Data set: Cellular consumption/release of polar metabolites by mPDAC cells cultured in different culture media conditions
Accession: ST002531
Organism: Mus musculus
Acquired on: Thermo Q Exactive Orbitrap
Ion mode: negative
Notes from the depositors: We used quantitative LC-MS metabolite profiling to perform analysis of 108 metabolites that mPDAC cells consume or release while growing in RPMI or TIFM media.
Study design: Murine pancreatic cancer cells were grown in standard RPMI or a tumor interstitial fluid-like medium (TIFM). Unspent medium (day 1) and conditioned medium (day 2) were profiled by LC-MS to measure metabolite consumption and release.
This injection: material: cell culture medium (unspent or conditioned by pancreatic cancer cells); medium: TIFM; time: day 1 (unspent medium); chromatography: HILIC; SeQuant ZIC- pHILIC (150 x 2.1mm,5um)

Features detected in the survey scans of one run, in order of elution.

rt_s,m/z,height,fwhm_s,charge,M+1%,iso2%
889,143.073,2.2e4,69,-,-,-
891,158.945,2.3e4,25,-,-,-
892,115.005,4.3e4,16,-,-,-
892,291.896,3.3e4,62,-,-,-
892,116.026,2.5e4,22,-,-,-
892,138.021,2.1e4,20,-,-,-
893,136.045,4.5e4,11,-,-,-
893,334.981,2.3e4,5,-,-,-
894,194.898,3.5e4,24,-,-,-
894,865.171,2.2e4,21,-,-,-
894,103.702,2.1e4,11,-,-,-
895,290.896,1.3e5,78,-,-,-
896,115.922,2.5e4,22,-,-,-
896,227.131,2.0e4,20,-,-,-
898,423.992,3.0e4,7,-,-,-
898,337.901,2.6e4,7,-,-,-
900,159.493,3.3e4,14,-,-,-
900,364.892,2.4e4,30,-,-,-
900,369.874,2.2e4,66,-,-,-
901,94.971,3.8e4,5,-,-,-
901,159.495,2.9e4,13,-,-,-
903,194.900,4.4e4,11,-,-,-
903,492.561,2.2e4,82,-,-,-
905,176.896,3.8e4,50,-,-,-
905,99.926,2.9e4,51,-,-,-
905,506.819,2.3e4,31,-,-,-
905,103.702,2.2e4,8,-,-,-
906,136.045,4.5e4,29,-,-,-
906,637.951,2.9e4,29,-,-,-
906,193.913,2.3e4,23,-,-,-
907,252.926,2.3e4,11,-,-,-
907,143.109,2.2e4,35,-,-,-
907,865.183,2.2e4,18,-,-,-
907,334.972,2.1e4,6,-,-,-
910,172.967,4.3e4,16,-,-,-
911,114.935,1.0e5,58,-,-,-
911,368.874,6.3e4,64,-,-,-
911,143.917,4.5e4,53,-,-,-
911,340.996,2.1e4,15,-,-,-
912,118.934,2.6e4,49,-,-,-
